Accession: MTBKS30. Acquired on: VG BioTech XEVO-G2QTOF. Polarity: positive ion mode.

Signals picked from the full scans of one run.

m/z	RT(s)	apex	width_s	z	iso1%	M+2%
332.139	101	2.6e2	1	-	-	-
172.059	101	2.0e2	2	-	-	-
199.152	101	1.8e2	1	-	-	-
139.006	101	1.2e2	1	-	-	-
145.046	101	1.1e2	3	-	-	-
128.950	101	4.4e2	3	-	-	-
148.061	101	3.1e2	2	-	-	-
182.083	101	2.7e2	2	-	-	-
135.945	101	1.8e2	2	-	-	-
158.119	101	1.4e2	1	-	-	-
113.964	101	2.1e2	2	-	-	-
178.088	101	1.3e2	1	-	-	-
204.086	101	2.2e2	0	-	-	-
98.982	101	1.8e2	1	-	-	-
204.033	102	1.6e2	3	-	-	-
251.135	102	1.5e2	1	-	-	-
159.968	102	1.2e2	1	-	-	-
190.071	102	3.3e2	2	-	-	-
147.931	102	1.3e2	1	-	-	-
184.986	102	1.1e2	11	-	-	-
308.091	102	3.0e2	2	-	-	-
190.067	102	1.8e2	3	-	-	-
186.076	102	1.5e2	2	-	-	-
344.097	102	3.7e2	1	-	-	-
215.140	102	1.7e2	2	-	-	-
204.035	102	1.3e2	2	-	-	-
143.960	102	1.8e2	5	-	-	-
242.063	102	1.6e2	1	-	-	-
111.009	102	1.6e2	2	-	-	-
118.942	102	1.3e2	2	-	-	-
165.056	103	2.8e2	1	-	-	-
204.085	103	2.4e2	1	-	-	-
136.073	103	1.6e2	2	-	-	-
171.997	103	1.2e2	2	-	-	-
344.084	103	2.4e2	2	-	-	-
172.062	103	2.0e2	2	-	-	-
202.150	103	1.8e2	2	-	-	-
167.078	103	1.4e2	2	-	-	-
151.033	103	1.4e2	3	-	-	-
182.983	103	2.3e2	10	-	-	-
202.143	104	4.4e2	4	-	-	-
85.028	104	1.7e2	5	-	-	-
169.978	104	2.4e2	3	-	-	-
151.558	104	1.4e2	5	-	-	-
186.110	104	1.2e2	6	-	-	-
251.139	105	4.4e2	4	-	-	-
292.023	105	3.4e2	4	-	-	-
141.966	105	1.5e2	3	-	-	-
239.112	105	1.5e2	6	-	-	-
165.054	105	4.2e2	5	-	-	-
145.051	105	2.9e2	5	-	-	-
101.023	105	2.9e2	5	-	-	-
151.555	105	2.7e2	5	-	-	-
111.046	105	1.2e2	4	-	-	-
136.075	107	3.3e2	6	-	-	-
130.968	107	4.1e2	6	-	-	-
227.139	107	3.0e2	8	-	-	-
203.083	107	3.0e2	3	-	-	-
206.086	107	2.4e2	4	-	-	-
156.064	107	2.1e2	5	-	-	-
137.060	107	1.3e2	6	-	-	-
321.097	107	1.1e2	6	-	-	-
388.194	107	1.1e2	5	-	-	-
158.118	108	2.3e2	7	-	-	-
186.953	108	1.9e2	19	-	-	-
200.057	108	1.6e2	7	-	-	-
307.083	109	4.5e2	5	-	-	-
170.045	109	2.7e2	6	-	-	-
336.051	109	1.8e2	4	-	-	-
151.034	109	1.5e2	6	-	-	-
170.083	109	1.3e2	12	-	-	-
142.121	109	3.2e2	5	-	-	-
173.042	109	1.8e2	4	-	-	-
206.085	110	3.7e2	2	-	-	-
130.085	110	2.4e2	6	-	-	-
226.068	110	1.7e2	7	-	-	-
174.075	110	1.8e2	7	-	-	-
321.092	110	1.6e2	3	-	-	-
148.058	110	1.2e2	7	-	-	-
308.092	111	3.3e2	9	-	-	-
179.071	111	1.6e2	5	-	-	-
201.044	111	1.4e2	4	-	-	-
202.948	111	2.6e2	7	-	-	-
135.044	111	2.1e2	3	-	-	-
318.108	111	1.9e2	4	-	-	-
171.992	111	1.5e2	13	-	-	-
398.143	111	1.5e2	5	-	-	-
129.018	111	1.4e2	8	-	-	-
181.057	111	1.3e2	4	-	-	-
147.068	111	1.2e2	6	-	-	-
385.086	112	2.3e2	4	-	-	-
242.154	112	2.0e2	6	-	-	-
179.081	112	1.5e2	5	-	-	-
322.088	112	1.4e2	4	-	-	-
330.113	112	1.2e2	2	-	-	-
212.095	113	2.9e2	5	-	-	-
385.095	113	2.2e2	2	-	-	-
145.046	113	2.0e2	5	-	-	-
212.088	113	2.0e2	6	-	-	-
188.129	113	1.5e2	8	-	-	-
